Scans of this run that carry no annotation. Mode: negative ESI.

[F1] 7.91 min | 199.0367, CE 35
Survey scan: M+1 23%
72.9918  3
74.9925  7
78.9577  78
124.9997  100
132.9830  4
152.9948  11
171.0055  10
172.9760  6
180.9985  6
199.0368  55

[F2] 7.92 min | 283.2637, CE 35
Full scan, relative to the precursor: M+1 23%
149.1071  1
189.1025  3
221.1166  1
283.2639  100

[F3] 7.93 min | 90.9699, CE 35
50.0024  11
59.0125  3
59.9659  3
64.0054  2
64.0180  5
65.0132  2
71.0732  1
74.9895  20
75.9610  3
90.9700  100

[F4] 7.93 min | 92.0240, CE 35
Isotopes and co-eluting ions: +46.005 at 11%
50.0024  10
52.9916  4
65.0133  100
82.9645  4
92.0241  72

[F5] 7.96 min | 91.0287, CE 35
50.0023  21
59.0126  10
59.9662  3
64.0180  9
65.0133  4
70.0151  3
72.9176  2
74.9895  39
75.9610  5
86.0667  3
91.0289  100

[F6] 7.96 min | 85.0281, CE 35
51.0093  6
68.9550  35
85.0282  100

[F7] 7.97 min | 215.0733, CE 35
65.9570  10
66.9648  26
92.0493  3
93.0526  5
138.0384  3
139.0418  2
142.9962  4
143.9997  6
144.0080  4
147.0997  9
148.9611  1
149.1155  15
158.0075  1
159.0107  2
215.0735  100

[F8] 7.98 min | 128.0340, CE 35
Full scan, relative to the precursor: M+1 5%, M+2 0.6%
52.9655  1
79.9561  1
82.0286  3
84.0441  1
128.0341  100

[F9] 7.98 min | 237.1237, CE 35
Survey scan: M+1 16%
52.9503  1
64.0226  1
86.0748  1
150.1279  1
151.1093  1
193.1340  6
237.1239  100

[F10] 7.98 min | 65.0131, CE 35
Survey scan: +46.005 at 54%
63.9611  1
64.0054  2
64.9690  3
64.9785  2
65.0132  100

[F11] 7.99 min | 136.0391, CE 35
63.9612  61
67.0288  60
83.9635  50
92.0492  55
93.0334  57
94.0283  50
96.0315  70
109.0395  71
136.0394  100

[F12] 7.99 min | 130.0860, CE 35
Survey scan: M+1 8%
65.0133  6
69.0792  1
89.0131  3
92.1195  1
130.0862  100

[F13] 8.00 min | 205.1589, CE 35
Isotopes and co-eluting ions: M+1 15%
56.9945  2
61.9873  1
69.9500  1
69.9856  1
94.9796  1
116.8770  1
119.0490  2
123.9009  1
125.8985  1
129.8763  1
152.9703  1
161.0601  3
164.9705  11
165.9714  1
166.0536  5
192.9633  2
205.1592  100

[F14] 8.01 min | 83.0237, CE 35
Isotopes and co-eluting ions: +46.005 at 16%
66.9579  14
83.0237  100

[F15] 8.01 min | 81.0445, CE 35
63.8882  1
64.0180  6
65.0133  15
81.0445  100

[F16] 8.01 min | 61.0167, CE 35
60.9918  100

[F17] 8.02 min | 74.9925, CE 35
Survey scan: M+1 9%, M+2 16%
59.9660  1
74.9925  100

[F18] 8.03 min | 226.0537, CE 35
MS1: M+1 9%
57.0333  90
61.9871  14
63.9611  4
74.9923  3
92.0491  9
93.0331  5
124.9900  9
141.0005  30
156.0114  100
199.0618  3
226.0537  63

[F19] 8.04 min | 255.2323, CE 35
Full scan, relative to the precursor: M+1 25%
166.0534  1
255.2326  100

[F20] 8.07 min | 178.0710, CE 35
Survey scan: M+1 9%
60.9918  100
61.9872  15
78.9578  10
79.9561  12
80.9156  23
102.0592  7
141.8858  9
141.9584  7

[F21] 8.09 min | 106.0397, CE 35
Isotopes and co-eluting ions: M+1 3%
59.9952  5
64.0180  11
65.0132  15
79.0287  1
79.9561  1
106.0398  100

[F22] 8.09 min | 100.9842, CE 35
56.9945  100
58.0286  25
59.0238  10
60.9918  47
74.9925  32
75.8922  12
77.9350  10
86.9841  12
96.1171  10

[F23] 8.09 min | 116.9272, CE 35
59.0126  1
71.0488  1
73.0282  4
90.0085  2
99.9245  19
116.9273  100

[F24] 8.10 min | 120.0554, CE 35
61.9871  3
65.0133  4
79.0289  5
120.0555  100

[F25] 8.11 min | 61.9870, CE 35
61.9871  100
61.9950  16

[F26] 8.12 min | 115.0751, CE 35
59.0126  13
61.9125  4
68.9513  5
71.0126  9
71.0489  14
72.9920  5
73.0394  10
74.9926  8
85.0608  5
97.0283  6
97.9300  5
115.0752  100

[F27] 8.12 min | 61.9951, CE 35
61.9871  100
61.9951  16

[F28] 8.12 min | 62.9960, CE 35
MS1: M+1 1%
60.9919  1
62.9961  100

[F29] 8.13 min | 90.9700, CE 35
50.0024  12
59.0125  2
59.9661  3
64.0181  4
74.9895  20
75.9609  4
90.9701  100

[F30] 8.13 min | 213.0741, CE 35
63.9612  10
64.9690  20
65.9684  1
66.9649  1
92.0493  3
93.0526  3
136.0427  3
137.0463  2
141.0005  3
142.0040  5
146.0966  1
147.0998  7
148.1122  1
149.1154  12
156.0114  2
157.0150  2
213.0779  100

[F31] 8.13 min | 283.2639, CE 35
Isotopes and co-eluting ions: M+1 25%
189.1025  3
221.1184  1
283.2639  100

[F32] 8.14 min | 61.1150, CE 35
60.9918  100

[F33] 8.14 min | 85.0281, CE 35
68.9550  46
70.0635  8
70.0663  7
70.1019  7
85.0282  100

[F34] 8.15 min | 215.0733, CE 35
65.9570  11
66.9648  22
92.0493  3
93.0527  4
93.9754  1
94.0368  1
138.0384  3
139.0418  1
142.9963  3
143.9999  5
144.0078  6
147.0997  9
148.9608  2
149.1154  12
158.0073  2
159.0109  3
172.0034  1
215.0735  100

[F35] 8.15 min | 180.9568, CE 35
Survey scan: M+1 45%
74.9925  100
78.9577  4
80.0493  4
140.9644  48
158.9753  15
168.9478  20
180.9571  4

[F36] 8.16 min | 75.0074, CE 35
59.9660  100

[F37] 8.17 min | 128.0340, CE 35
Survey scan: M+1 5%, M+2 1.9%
79.9560  1
82.0285  2
94.9245  1
128.0341  100

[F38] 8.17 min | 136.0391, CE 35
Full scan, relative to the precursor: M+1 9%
53.8954  33
63.9612  40
65.0133  48
66.0337  34
84.8921  31
92.0493  100
93.0273  44
93.0334  54
106.0396  32
116.0421  30
118.0397  65
136.0392  88

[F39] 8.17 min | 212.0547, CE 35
63.9612  48
64.9690  100
92.0493  29
134.0269  4
136.0427  22
141.0004  42
146.0965  39
148.1121  61
156.0114  19

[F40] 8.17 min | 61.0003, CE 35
60.9918  100

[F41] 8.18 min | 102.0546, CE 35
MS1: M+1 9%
61.9871  20
73.0063  4
73.0282  78
74.9925  11
93.0310  4
102.0547  100

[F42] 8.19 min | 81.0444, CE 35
64.0180  7
65.0132  18
73.0394  1
81.0445  100

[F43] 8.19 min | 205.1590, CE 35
56.9946  4
79.9559  1
119.0491  1
123.9009  1
125.8986  1
152.9702  3
161.0596  1
164.9704  11
165.9705  1
166.0532  4
189.1274  1
192.9631  2
205.1591  100

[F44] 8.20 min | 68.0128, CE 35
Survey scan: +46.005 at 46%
50.0024  44
51.8882  2
52.3498  2
52.6661  2
54.0578  1
56.1284  2
60.2972  2
63.9956  1
64.0828  2
65.7222  2
65.9972  4
68.0129  100

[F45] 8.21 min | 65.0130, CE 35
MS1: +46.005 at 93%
63.9611  2
64.0054  2
64.9690  3
64.9784  1
65.0132  100

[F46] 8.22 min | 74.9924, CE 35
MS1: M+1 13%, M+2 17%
59.9660  1
74.9925  100

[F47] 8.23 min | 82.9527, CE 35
66.9579  5
82.9528  100

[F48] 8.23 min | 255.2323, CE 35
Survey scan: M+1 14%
216.8712  1
255.2326  100

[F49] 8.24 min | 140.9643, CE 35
63.9612  10
74.9925  100

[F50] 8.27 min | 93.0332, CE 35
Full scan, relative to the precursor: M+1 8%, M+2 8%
65.0132  4
65.0384  3
65.9973  2
66.0336  1
73.0101  5
74.9895  2
93.0332  100

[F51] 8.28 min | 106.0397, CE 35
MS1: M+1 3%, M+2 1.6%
59.9953  5
64.0180  11
65.0132  14
79.0288  1
106.0398  100

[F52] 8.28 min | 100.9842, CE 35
51.9310  12
56.9946  100
58.0285  24
60.9918  35
74.9925  53

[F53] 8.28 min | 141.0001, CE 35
63.9612  7
74.9925  100
141.0006  8

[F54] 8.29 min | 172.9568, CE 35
74.9926  6
90.9701  5
132.9832  8
154.9464  100
172.9571  35

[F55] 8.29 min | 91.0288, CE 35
50.0023  21
59.0126  6
59.9660  4
64.0181  8
65.0133  2
72.9918  2
74.9895  32
75.9609  5
79.0118  2
80.0985  2
81.1011  2
91.0289  100

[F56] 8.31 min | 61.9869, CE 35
61.9871  100
61.9951  19

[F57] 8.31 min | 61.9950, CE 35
61.9871  100
61.9951  19

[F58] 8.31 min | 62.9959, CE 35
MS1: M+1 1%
62.9961  100

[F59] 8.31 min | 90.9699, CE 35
50.0024  10
59.0126  3
59.9660  2
64.0180  3
70.0476  1
73.0120  1
74.9895  18
75.9608  2
90.9700  100

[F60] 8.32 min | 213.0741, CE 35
63.9611  10
64.9690  20
65.9684  1
92.0493  3
93.0526  3
136.0426  3
137.0462  2
141.0005  3
142.0040  4
146.0963  1
147.0997  8
148.1123  2
149.1154  11
156.0114  2
157.0150  2
213.0778  100

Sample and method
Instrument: Q Exactive
Setting: Puget Sound seawater, 8 m depth, summer
Dose: 90 nM
Time: 48 hours
Material: marine particulate matter on filter
Latitude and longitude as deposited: 48.15 N, 123.01 W
Treatment: 13C7,15N-labelled homarine
Method: HILIC negative mode DDA
Dataset: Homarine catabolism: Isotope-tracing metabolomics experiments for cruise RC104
